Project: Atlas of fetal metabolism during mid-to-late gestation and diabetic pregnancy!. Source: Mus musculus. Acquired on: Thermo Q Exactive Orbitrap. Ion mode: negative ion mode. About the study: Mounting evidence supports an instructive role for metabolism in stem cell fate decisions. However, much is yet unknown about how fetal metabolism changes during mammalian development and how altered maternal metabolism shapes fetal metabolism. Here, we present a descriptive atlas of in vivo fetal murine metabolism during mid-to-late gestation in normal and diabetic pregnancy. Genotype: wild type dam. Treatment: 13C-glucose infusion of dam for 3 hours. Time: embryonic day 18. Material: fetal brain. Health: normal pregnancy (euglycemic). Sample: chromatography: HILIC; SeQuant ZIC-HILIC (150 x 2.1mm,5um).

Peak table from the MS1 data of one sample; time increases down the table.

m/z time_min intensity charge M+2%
333.8979 16.43 3.4e4 - -
485.8372 16.43 3.3e4 - -
478.8568 16.43 2.7e4 - -
576.8002 16.43 2.6e4 - -
313.9019 16.43 2.4e4 - -
611.7973 16.43 2.4e4 - -
566.8035 16.43 2.1e4 - -
210.0797 16.43 1.4e4 - -
277.9241 16.48 9.2e4 - -
453.8490 16.48 9.0e4 - -
368.3829 16.48 9.0e4 2 -
314.8993 16.48 8.7e4 - -
601.8022 16.48 7.2e4 - -
366.8846 16.48 5.7e4 - -
452.8514 16.48 5.6e4 - -
505.8333 16.48 5.6e4 - -
613.2967 16.48 5.0e4 2 -
652.7889 16.48 4.5e4 - -
538.8194 16.48 4.4e4 - -
419.8659 16.48 4.0e4 - -
644.7836 16.48 3.5e4 - -
558.8152 16.48 3.5e4 - -
643.7953 16.48 3.5e4 - -
386.8802 16.48 3.1e4 - -
591.8014 16.48 2.5e4 - -
739.2582 16.48 2.4e4 - -
184.9538 16.48 2.4e4 - -
697.7666 16.48 2.3e4 - -
184.9513 16.48 2.2e4 - -
432.8573 16.48 2.1e4 - -
641.7771 16.48 1.7e4 - -
546.8236 16.54 2.1e5 - -
685.7718 16.54 1.7e5 - -
632.7901 16.54 1.6e5 - -
484.8495 16.54 1.6e5 - -
654.7857 16.54 1.5e5 - -
738.7548 16.54 1.3e5 - -
771.7414 16.54 1.3e5 1 -
401.3688 16.54 1.0e5 - -
348.3868 16.54 9.4e4 2 -
908.7051 16.54 9.3e4 - -
378.8851 16.54 9.3e4 - -
526.8262 16.54 9.2e4 - -
791.7379 16.54 9.0e4 - -
182.9545 16.54 8.3e4 - -
802.7396 16.54 8.1e4 - -
268.9240 16.54 7.9e4 - -
122.9296 16.54 7.8e4 - -
696.7756 16.54 7.5e4 - -
760.7491 16.54 7.1e4 - -
707.7671 16.54 7.0e4 - -
844.7202 16.54 6.7e4 - -
789.4030 16.54 6.1e4 - -
897.7029 16.54 5.6e4 - -
683.4378 16.54 5.5e4 - -
590.8135 16.54 5.0e4 - -
749.7590 16.54 4.7e4 - -
866.7137 16.54 4.7e4 - -
852.7119 16.54 4.6e4 - -
609.7880 16.54 4.2e4 - -
560.3153 16.54 3.9e4 - -
855.7233 16.54 3.6e4 - -
343.8957 16.54 3.5e4 - -
813.7310 16.54 3.4e4 - -
568.8120 16.54 3.3e4 - -
188.8687 16.54 3.3e4 - -
794.7283 16.54 3.3e4 - -
759.4056 16.54 3.2e4 - -
440.8851 16.54 3.2e4 - -
758.7494 16.54 2.8e4 - -
140.9321 16.54 2.6e4 - -
655.2870 16.54 2.5e4 - -
144.9277 16.54 2.4e4 - -
841.7131 16.54 2.3e4 - -
864.7119 16.54 2.3e4 - -
905.6923 16.54 2.3e4 - -
788.7347 16.54 2.2e4 - -
91.6376 16.54 2.1e4 - -
359.8911 16.54 1.9e4 - -
134.9842 16.60 1.1e5 - -
100.9566 16.60 1.0e5 - -
673.7639 16.60 9.2e4 - -
693.7597 16.60 7.9e4 1 -
746.7441 16.60 6.6e4 - -
779.7281 16.60 5.4e4 - -
662.7722 16.60 5.1e4 - -
799.7260 16.60 3.8e4 1 -
715.7526 16.60 3.5e4 - -
100.9798 16.60 3.5e4 - -
228.9568 16.60 2.9e4 - -
295.4048 16.60 2.9e4 - -
840.6974 16.66 1.6e5 - -
620.7818 16.66 1.3e5 - -
182.9877 16.66 9.8e4 - -
946.6618 16.66 9.8e4 - -
726.7464 16.66 9.7e4 - -
587.7952 16.66 8.9e4 - -
567.7997 16.66 8.0e4 - -
640.7768 16.66 7.4e4 - -
237.9315 16.66 7.2e4 - -
